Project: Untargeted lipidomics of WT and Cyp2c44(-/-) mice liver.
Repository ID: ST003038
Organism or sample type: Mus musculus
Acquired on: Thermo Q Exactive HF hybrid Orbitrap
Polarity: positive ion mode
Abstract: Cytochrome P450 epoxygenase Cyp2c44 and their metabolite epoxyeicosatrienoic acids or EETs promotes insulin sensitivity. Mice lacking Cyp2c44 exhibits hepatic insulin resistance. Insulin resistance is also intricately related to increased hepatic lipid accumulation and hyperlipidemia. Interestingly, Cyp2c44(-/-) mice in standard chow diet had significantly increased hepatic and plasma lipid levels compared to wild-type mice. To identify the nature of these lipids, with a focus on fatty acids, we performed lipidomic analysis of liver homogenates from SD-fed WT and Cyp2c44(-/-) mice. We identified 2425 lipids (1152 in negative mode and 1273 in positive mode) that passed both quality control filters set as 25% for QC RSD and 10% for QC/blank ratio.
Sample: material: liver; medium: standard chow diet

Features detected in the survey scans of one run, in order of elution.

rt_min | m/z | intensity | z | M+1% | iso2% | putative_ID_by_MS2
7.66 | 643.4191 | 1.7e7 | 1 | 43 | 18 |
7.66 | 360.3235 | 1.6e7 | 1 | 25 | - |
7.66 | 675.6772 | 1.5e7 | 1 | 45 | - | C44H87N2O2+
7.66 | 886.5607 | 1.4e7 | 1 | 53 | - | C50H80NO10P [M+H]+
7.66 | 492.4171 | 1.3e7 | 1 | 34 | - | C27H59NO4P+
7.66 | 666.5311 | 1.2e7 | 1 | 44 | - |
7.66 | 816.5763 | 9.8e6 | 1 | 47 | - |
7.67 | 822.5659 | 1.6e8 | 1 | 52 | 25 | C46H80NO9P [M+H]+
7.67 | 338.3417 | 7.6e7 | 1 | 24 | - | C22H44NO+
7.67 | 780.5190 | 2.6e7 | 1 | 49 | 28 |
7.67 | 796.5504 | 1.3e7 | 1 | 44 | - |
7.67 | 814.5611 | 1.1e7 | 1 | 48 | - |
7.68 | 852.5557 | 1.1e8 | 1 | 57 | 18 | PC 42:11, C50H78NO8P [M+H]+
7.68 | 798.5660 | 1.0e8 | 1 | 49 | 23 |
7.68 | 854.6279 | 3.6e7 | 1 | 52 | 15 |
7.68 | 455.3126 | 3.2e7 | 1 | 31 | 5 |
7.68 | 848.5817 | 2.7e7 | 1 | 51 | - | C48H82NO9P [M+H]+
7.68 | 866.5918 | 1.3e7 | 1 | 61 | 45 |
7.68 | 820.5497 | 1.1e7 | 1 | 47 | - |
7.70 | 810.5663 | 1.8e7 | 1 | 51 | - |
7.70 | 850.5961 | 1.8e7 | 1 | 47 | - |
7.70 | 776.5793 | 1.5e7 | 1 | 45 | 16 |
7.70 | 425.3599 | 1.3e7 | 1 | 25 | - |
7.71 | 774.5659 | 3.2e7 | 1 | 47 | - | C42H81NO9P+
7.71 | 818.5921 | 2.2e7 | 1 | 52 | 17 |
7.72 | 433.3308 | 3.2e8 | 1 | 30 | 5 | C27H45O4+
7.72 | 856.5138 | 1.8e7 | 1 | 53 | 16 |
7.72 | 882.6837 | 1.0e7 | 1 | 61 | 20 |
7.77 | 638.4636 | 4.6e7 | 1 | 40 | - |
7.77 | 802.5958 | 1.2e7 | 1 | 49 | 17 | C44H85NO9P+
7.78 | 682.4605 | 2.8e7 | 1 | 45 | 12 |
7.78 | 606.4745 | 2.6e7 | 1 | 37 | - |
7.78 | 647.4231 | 1.8e7 | 1 | 46 | 11 |
7.78 | 698.4554 | 1.2e7 | 1 | 45 | 10 |
7.79 | 828.5552 | 1.3e8 | 1 | 52 | 16 | PC 40:9, C48H78NO8P [M+H]+
7.79 | 810.5081 | 1.5e7 | 1 | 52 | 14 | C47H73NO8P+
7.79 | 445.3308 | 1.3e7 | 1 | 31 | - | C28H45O4+
7.79 | 814.5600 | 9.8e6 | 1 | 55 | - |
7.82 | 878.5708 | 1.3e8 | 1 | 57 | 18 | PC 44:12, C52H80NO8P [M+H]+
7.82 | 894.6021 | 2.0e7 | 1 | 61 | 19 | C53H85NO8P+
7.83 | 752.5236 | 1.6e7 | 1 | 51 | - | PC 34:5, C42H74NO8P [M+H]+
7.84 | 832.5137 | 1.3e7 | 1 | 53 | 17 | PS 40:8, C46H74NO10P [M+H]+
7.85 | 778.5394 | 1.0e8 | 1 | 49 | 12 | PC 36:6, C44H76NO8P [M+H]+
7.85 | 838.5606 | 7.2e7 | 1 | 52 | 16 |
7.85 | 541.4605 | 4.5e7 | 1 | 41 | 8 | C36H61O3+
7.85 | 523.4501 | 2.4e7 | 1 | 37 | 8 | C36H59O2+
7.85 | 599.4451 | 1.3e7 | 1 | 38 | 9 |
7.87 | 666.4289 | 1.5e7 | 1 | 43 | 10 |
7.88 | 786.5079 | 4.2e7 | 1 | 51 | 15 | C45H73NO8P+
7.88 | 485.3019 | 1.2e7 | 1 | 40 | 7 |
7.88 | 915.6697 | 1.0e7 | 1 | 53 | 20 |
7.89 | 447.3460 | 1.7e9 | 1 | 30 | 5 |
7.89 | 512.4663 | 1.2e7 | 1 | 34 | - | CAR 24:0, C31H61NO4 [M+H]+
7.91 | 910.7143 | 1.8e8 | 1 | 62 | 21 |
7.91 | 696.4758 | 6.4e7 | 1 | 48 | 11 |
7.91 | 464.3722 | 1.4e7 | 1 | 32 | 4 | C28H50NO4+
7.91 | 587.4303 | 1.0e7 | 1 | 37 | - | C36H59O6+
7.92 | 754.5390 | 4.7e7 | 1 | 45 | 11 |
7.92 | 679.4491 | 4.5e7 | 1 | 44 | 11 |
7.92 | 622.4682 | 2.6e7 | 1 | 40 | - |
7.92 | 836.5235 | 2.5e7 | 1 | 58 | - | PE 44:12, C49H74NO8P [M+H]+
7.92 | 496.5076 | 1.9e7 | 1 | 37 | 6 | C32H66NO2+
7.92 | 649.4018 | 1.4e7 | 1 | 46 | 11 |
7.94 | 854.5706 | 3.1e8 | 1 | 55 | 16 | PC 42:10, C50H80NO8P [M+H]+
7.94 | 557.4562 | 1.8e7 | 1 | 42 | 7 | C36H61O4+
7.94 | 874.5446 | 1.4e7 | 1 | 54 | 28 |
7.95 | 736.4916 | 2.3e7 | 1 | 44 | 12 | PE 36:6, C41H70NO8P [M+H]+
7.95 | 880.5861 | 1.8e7 | 1 | 56 | 18 | PC 44:11, C52H82NO8P [M+H]+
7.95 | 864.5911 | 1.2e7 | 1 | 56 | - |
7.96 | 778.5395 | 1.4e8 | 1 | 50 | - |
7.96 | 686.1829 | 2.2e7 | 1 | 64 | 48 |
7.96 | 647.4225 | 1.7e7 | 1 | 46 | 10 |
7.96 | 822.5651 | 1.0e7 | - | - | - | C46H80NO9P [M+H]+
7.98 | 804.5546 | 7.8e8 | 1 | 50 | 15 | PC 38:7, C46H78NO8P [M+H]+
7.98 | 780.5545 | 4.3e8 | 1 | 48 | 13 | PC 36:5, C44H78NO8P [M+H]+
7.98 | 1584.0951 | 2.1e7 | 1 | 96 | 49 |
8.01 | 766.5395 | 1.6e7 | 1 | 49 | - |
8.01 | 638.4993 | 1.2e7 | 1 | 43 | 10 | C37H68NO7+
8.03 | 788.5454 | 2.2e7 | 1 | 44 | - |
8.03 | 818.5344 | 2.0e7 | 1 | 51 | 15 |
8.04 | 830.5702 | 1.2e9 | 1 | 54 | 16 |
8.04 | 812.5236 | 2.5e7 | 1 | 49 | 14 |
8.06 | 461.3615 | 1.7e8 | 1 | 32 | 5 |
8.06 | 608.4643 | 1.1e7 | 1 | 36 | - | LPC 24:0, C32H66NO7P [M+H]+
8.08 | 762.5079 | 2.5e8 | 1 | 48 | 13 | C43H73NO8P+
8.08 | 754.5393 | 7.9e7 | 1 | 47 | - |
8.08 | 900.5605 | 3.4e7 | 1 | 51 | 16 | PI 38:6, C47H79O13P [M+NH4]+
8.08 | 738.5093 | 1.6e7 | 1 | 42 | - | C41H73NO8P+
8.08 | 768.5546 | 1.4e7 | 1 | 52 | 11 |
8.08 | 1524.0020 | 1.0e7 | 1 | 93 | 46 |
8.09 | 856.5855 | 5.6e7 | 1 | 57 | 16 | PC 42:9, C50H82NO8P [M+H]+
8.11 | 557.4559 | 2.1e7 | 1 | 39 | 6 | C36H61O4+
8.11 | 774.5659 | 1.0e7 | 1 | 46 | - | C42H81NO9P+
8.12 | 808.5128 | 9.7e7 | 1 | 47 | 13 | PS 38:6, C44H74NO10P [M+H]+
8.12 | 675.5442 | 1.7e7 | 1 | 43 | 9 | SM 32:1;O2, C37H75N2O6P [M+H]+
8.14 | 806.5698 | 8.7e8 | 1 | 51 | 14 | PC 38:6, C46H80NO8P [M+H]+
8.14 | 792.5549 | 1.3e8 | 1 | 49 | 14 |
8.14 | 788.5237 | 9.7e7 | 1 | 50 | 15 | C45H75NO8P+
8.14 | 818.5693 | 6.5e7 | 1 | 52 | 14 | C47H81NO8P+
8.16 | 730.5389 | 1.1e8 | 1 | 45 | 11 | PC 32:2, C40H76NO8P [M+H]+
8.16 | 701.5596 | 2.8e7 | 1 | 41 | 11 | SM 34:2;O2, C39H77N2O6P [M+H]+
8.17 | 756.5550 | 5.9e8 | 1 | 47 | 13 |
8.17 | 1536.0962 | 3.9e7 | 1 | 95 | 47 |
8.17 | 1586.1115 | 1.7e7 | 1 | 118 | - |
8.17 | 1512.0951 | 1.5e7 | 1 | 78 | 40 |
8.19 | 780.5548 | 9.2e8 | 1 | 49 | - |
8.19 | 1560.0962 | 2.5e7 | 1 | 105 | 98 |
8.21 | 541.4606 | 1.4e7 | 1 | 37 | 9 | C36H61O3+
8.23 | 782.5692 | 9.2e8 | 1 | 47 | 13 |
8.23 | 876.5606 | 5.4e7 | 1 | 52 | 15 |
8.23 | 738.5079 | 3.0e7 | 1 | 42 | - | PE 36:5, C41H72NO8P [M+H]+
8.23 | 902.5761 | 2.5e7 | 1 | 52 | 16 | PI 38:5, C47H81O13P [M+NH4]+
8.23 | 762.5082 | 2.0e7 | - | - | - |
8.25 | 768.5551 | 7.8e7 | 1 | 48 | - |
8.25 | 794.5699 | 6.5e7 | 1 | 50 | 13 |
8.25 | 1588.1270 | 1.8e7 | 1 | 102 | 51 |
8.25 | 822.6000 | 1.0e7 | 1 | 47 | - | C47H85NO8P+
8.27 | 832.5852 | 2.8e8 | 1 | 52 | - | PC 40:7, C48H82NO8P [M+H]+
8.27 | 806.4822 | 1.1e7 | 1 | 51 | - |
8.27 | 806.5000 | 1.1e7 | 1 | 53 | - |
8.29 | 201.6385 | 1.1e7 | - | - | - |
8.33 | 806.5705 | 1.5e9 | 1 | 52 | - | PC 38:6, C46H80NO8P [M+H]+
8.34 | 744.5547 | 5.2e7 | 1 | 46 | 11 | C41H79NO8P+
8.34 | 764.5231 | 2.2e7 | 1 | 44 | 12 |
8.34 | 738.5080 | 1.9e7 | 1 | 46 | - | PE 36:5, C41H72NO8P [M+H]+
8.34 | 858.6012 | 1.9e7 | 1 | 57 | 27 | PC 42:8, C50H84NO8P [M+H]+
8.34 | 689.5601 | 1.3e7 | 1 | 39 | - |
8.36 | 770.5710 | 6.6e7 | 1 | 48 | 12 | C43H81NO8P+
8.36 | 834.5958 | 5.8e7 | 1 | 40 | 11 |
8.36 | 730.5413 | 4.9e7 | 1 | 50 | - |
8.36 | 792.5555 | 3.8e7 | 1 | 49 | - |
8.36 | 740.5230 | 2.8e7 | 1 | 45 | - |
8.36 | 794.5701 | 2.0e7 | 1 | 42 | - | C45H81NO8P+
8.36 | 1588.1274 | 1.3e7 | 1 | 92 | - |
8.36 | 680.5260 | 1.3e7 | 1 | 43 | - | DG 40:9, C43H66O5 [M+NH4]+
8.36 | 818.5695 | 1.1e7 | - | - | - |
8.37 | 808.5829 | 6.0e8 | 1 | 50 | 15 |
8.39 | 782.5705 | 1.2e9 | 1 | 49 | - |
8.39 | 1590.1423 | 5.1e7 | 1 | 90 | 45 |
8.41 | 1564.1276 | 1.4e8 | 1 | 96 | 49 |
8.43 | 1514.1120 | 2.4e7 | 1 | 93 | - |
8.43 | 1546.0801 | 1.6e7 | 1 | 103 | 106 |
8.44 | 784.5798 | 2.9e8 | - | - | - |
8.44 | 732.5548 | 1.4e8 | 1 | 46 | 11 |
8.44 | 820.5854 | 6.5e7 | 1 | 50 | 15 | C47H83NO8P+
8.44 | 1540.1278 | 5.8e7 | 1 | 100 | 86 |
8.44 | 790.5382 | 2.9e7 | 1 | 50 | - | PE 40:7, C45H76NO8P [M+H]+
8.44 | 536.1641 | 1.3e7 | 1 | 48 | 37 |
8.44 | 1490.1123 | 1.3e7 | 1 | 85 | 46 |
8.46 | 760.5764 | 1.2e8 | 1 | 20 | - |
8.48 | 1516.1281 | 2.0e8 | 1 | 94 | 47 |
8.51 | 758.5706 | 9.9e8 | 1 | 47 | - |
8.51 | 703.5755 | 3.7e7 | 1 | 43 | 11 |
8.51 | 1522.0804 | 2.6e7 | 1 | 89 | 48 |
8.53 | 764.5230 | 7.9e7 | 1 | 48 | - | PE 38:6, C43H74NO8P [M+H]+
8.53 | 682.5410 | 6.9e7 | 1 | 49 | 14 |
8.55 | 808.5855 | 6.7e7 | 1 | 54 | - |
8.55 | 904.5918 | 1.2e7 | 1 | 49 | - |
8.56 | 784.5859 | 5.6e8 | 1 | 49 | 14 |
8.56 | 796.5849 | 6.9e7 | 1 | 48 | - | C45H83NO8P+
8.56 | 766.5387 | 5.1e7 | 1 | 46 | - |
8.56 | 1568.1573 | 2.5e7 | 1 | 90 | 48 |
8.56 | 1525.0974 | 1.1e7 | - | - | - |
8.58 | 740.5234 | 6.4e7 | 1 | 46 | - |
8.58 | 860.6168 | 3.0e7 | 1 | 59 | - |
8.60 | 753.6143 | 2.8e7 | 1 | 48 | 12 |
8.61 | 834.6017 | 1.3e9 | 1 | 54 | 18 | PC 40:6, C48H84NO8P [M+H]+
8.61 | 746.5702 | 4.2e7 | 1 | 44 | 13 |
8.61 | 768.5910 | 3.6e7 | 1 | 48 | - | C44H82NO7P [M+H]+
8.61 | 794.6066 | 3.1e7 | 1 | 54 | - | PC O-38:5, C46H84NO7P [M+H]+
8.63 | 772.5862 | 2.3e8 | 1 | 47 | 13 | C43H83NO8P+
8.63 | 742.5390 | 4.6e7 | 1 | 45 | 12 |
8.63 | 541.4604 | 2.2e7 | 1 | 39 | 8 | C36H61O3+
8.63 | 705.5915 | 1.6e7 | 1 | 43 | 9 | SM 34:0;O2, C39H81N2O6P [M+H]+
8.63 | 1550.1087 | 1.2e7 | 1 | 103 | - |
8.65 | 716.5233 | 1.1e8 | 1 | 45 | 11 |
8.65 | 684.5568 | 8.8e7 | 1 | 47 | 12 |
8.65 | 658.5410 | 6.7e7 | 1 | 45 | 11 | DG 38:6, C41H68O5 [M+NH4]+
8.65 | 798.6020 | 4.5e7 | 1 | 49 | 14 | C45H85NO8P+
8.65 | 828.6131 | 1.7e7 | 1 | 55 | - | C46H87NO9P+
8.65 | 854.6274 | 1.4e7 | 1 | 50 | - |
8.65 | 820.5855 | 1.4e7 | 1 | 47 | - | C45H84NNaO8P+
8.65 | 906.6077 | 1.3e7 | 1 | 47 | 16 | PI 38:3, C47H85O13P [M+NH4]+
8.65 | 717.5894 | 1.2e7 | - | - | - |
8.66 | 848.6168 | 1.7e7 | 1 | 56 | 16 | C49H87NO8P+
8.66 | 744.5907 | 1.5e7 | 1 | 47 | - |
8.66 | 1526.1120 | 1.4e7 | 1 | 95 | 49 |
8.66 | 768.5518 | 1.1e7 | 1 | 43 | 10 |
8.67 | 810.6018 | 1.2e9 | 1 | 51 | 15 |
8.67 | 680.4809 | 1.0e8 | 1 | 46 | 12 |
8.67 | 663.4540 | 5.9e7 | 1 | 47 | 11 |
8.67 | 1473.0435 | 2.1e7 | 1 | 96 | 55 |
8.67 | 1342.9235 | 1.6e7 | 1 | 89 | 46 |
8.69 | 1570.1745 | 8.1e7 | 1 | 96 | - |
8.71 | 760.5862 | 8.6e8 | 1 | 46 | 12 |
8.71 | 608.5244 | 1.5e7 | 1 | 43 | 7 |
8.71 | 1423.0277 | 9.9e6 | 1 | 95 | 45 |
8.72 | 734.5703 | 1.1e8 | 1 | 45 | 11 |
8.72 | 1520.1592 | 1.0e8 | 1 | 94 | 48 |
8.72 | 1494.1439 | 2.8e7 | 1 | 87 | 43 |
